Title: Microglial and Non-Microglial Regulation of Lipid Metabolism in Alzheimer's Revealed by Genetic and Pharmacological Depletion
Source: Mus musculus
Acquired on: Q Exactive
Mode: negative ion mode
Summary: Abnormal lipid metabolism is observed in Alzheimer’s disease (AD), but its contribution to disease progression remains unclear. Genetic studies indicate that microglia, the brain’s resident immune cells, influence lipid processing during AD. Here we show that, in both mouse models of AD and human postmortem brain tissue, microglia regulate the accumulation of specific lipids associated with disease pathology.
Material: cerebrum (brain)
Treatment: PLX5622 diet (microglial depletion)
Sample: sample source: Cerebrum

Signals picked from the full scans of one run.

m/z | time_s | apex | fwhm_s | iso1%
601.284 | 3 | 1.8e3 | 5 | -
603.243 | 4 | 2.2e3 | 5 | -
842.933 | 4 | 1.9e3 | 4 | -
581.259 | 5 | 2.3e3 | 5 | -
559.326 | 5 | 1.5e3 | 6 | -
551.262 | 5 | 1.2e3 | 3 | -
822.541 | 5 | 2.1e3 | 5 | -
770.427 | 5 | 2.0e3 | 5 | -
781.277 | 5 | 1.9e3 | 4 | -
581.285 | 5 | 1.8e3 | 7 | -
674.483 | 5 | 1.7e3 | 12 | -
580.963 | 5 | 1.7e3 | 3 | -
646.130 | 5 | 1.6e3 | 7 | -
559.202 | 5 | 1.6e3 | 5 | -
790.938 | 5 | 1.6e3 | 3 | -
825.547 | 5 | 1.6e3 | 9 | -
557.347 | 5 | 1.5e3 | 3 | -
893.620 | 5 | 1.5e3 | 12 | -
693.290 | 5 | 1.4e3 | 3 | -
794.508 | 5 | 1.3e3 | 4 | -
613.300 | 5 | 1.3e3 | 6 | -
619.916 | 6 | 3.2e3 | 14 | 50
792.936 | 6 | 2.3e3 | 4 | -
697.356 | 6 | 2.2e3 | 6 | -
704.304 | 6 | 2.1e3 | 4 | -
694.429 | 6 | 2.0e3 | 7 | -
888.558 | 6 | 2.0e3 | 6 | -
832.548 | 6 | 1.9e3 | 8 | -
878.496 | 6 | 1.6e3 | 10 | -
915.525 | 6 | 1.4e3 | 4 | -
819.218 | 6 | 1.4e3 | 5 | -
769.501 | 6 | 1.4e3 | 3 | -
648.242 | 6 | 1.2e3 | 8 | -
859.523 | 6 | 1.8e3 | 12 | -
771.360 | 6 | 1.7e3 | 5 | -
808.549 | 6 | 1.6e3 | 10 | -
818.518 | 6 | 1.5e3 | 4 | -
591.280 | 6 | 1.5e3 | 5 | -
571.496 | 6 | 1.5e3 | 8 | -
723.495 | 6 | 1.2e3 | 9 | -
636.349 | 6 | 1.2e3 | 11 | -
768.530 | 7 | 1.5e3 | 9 | -
781.533 | 7 | 1.2e3 | 4 | -
614.977 | 7 | 1.1e3 | 6 | -
898.508 | 7 | 1.7e3 | 5 | -
624.279 | 7 | 1.7e3 | 11 | -
652.345 | 7 | 1.6e3 | 10 | -
887.610 | 7 | 1.6e3 | 4 | -
873.513 | 7 | 1.5e3 | 7 | -
573.188 | 7 | 1.4e3 | 7 | -
861.594 | 7 | 1.3e3 | 5 | -
555.281 | 7 | 1.2e3 | 4 | -
615.001 | 7 | 8.9e2 | 4 | -
917.538 | 8 | 3.6e3 | 7 | 53
882.511 | 8 | 3.1e3 | 6 | -
865.502 | 8 | 2.7e3 | 6 | -
867.522 | 8 | 2.7e3 | 7 | -
756.381 | 8 | 2.6e3 | 3 | -
797.533 | 8 | 1.8e3 | 6 | -
763.511 | 8 | 1.7e3 | 6 | -
794.546 | 8 | 1.7e3 | 11 | -
804.517 | 8 | 1.6e3 | 4 | -
974.786 | 8 | 1.5e3 | 9 | -
648.350 | 8 | 1.5e3 | 8 | -
854.553 | 8 | 1.2e3 | 8 | -
571.311 | 8 | 1.2e3 | 4 | -
902.603 | 8 | 1.1e3 | 3 | -
737.493 | 8 | 9.1e2 | 5 | -
692.413 | 8 | 2.6e3 | 7 | -
899.529 | 8 | 2.3e3 | 5 | 50
761.515 | 8 | 2.1e3 | 7 | -
727.374 | 8 | 1.9e3 | 6 | -
681.443 | 8 | 1.9e3 | 9 | -
586.496 | 8 | 1.8e3 | 10 | -
773.532 | 8 | 1.7e3 | 9 | -
882.528 | 8 | 1.7e3 | 8 | -
614.929 | 8 | 1.3e3 | 9 | -
609.454 | 8 | 1.1e3 | 8 | -
686.856 | 8 | 8.9e2 | 8 | -
614.901 | 10 | 1.1e3 | 12 | -
802.523 | 11 | 2.2e3 | 6 | 49
580.270 | 11 | 2.1e3 | 6 | -
708.436 | 11 | 1.8e3 | 10 | -
787.853 | 11 | 8.2e2 | 6 | -
918.833 | 11 | 7.9e2 | 5 | -
719.287 | 11 | 7.1e2 | 5 | -
974.830 | 11 | 7.1e2 | 5 | -
695.432 | 11 | 6.9e2 | 4 | -
664.346 | 11 | 2.8e3 | 6 | 48
608.284 | 11 | 2.8e3 | 12 | 42
852.528 | 11 | 2.7e3 | 6 | -
702.470 | 11 | 2.3e3 | 5 | -
710.423 | 11 | 2.0e3 | 12 | -
833.515 | 11 | 1.8e3 | 5 | -
903.550 | 11 | 1.7e3 | 6 | -
840.565 | 11 | 1.4e3 | 5 | -
880.610 | 11 | 1.1e3 | 4 | -
561.188 | 11 | 1.1e3 | 6 | -
902.601 | 11 | 1.1e3 | 4 | -
808.511 | 11 | 1.0e3 | 6 | -
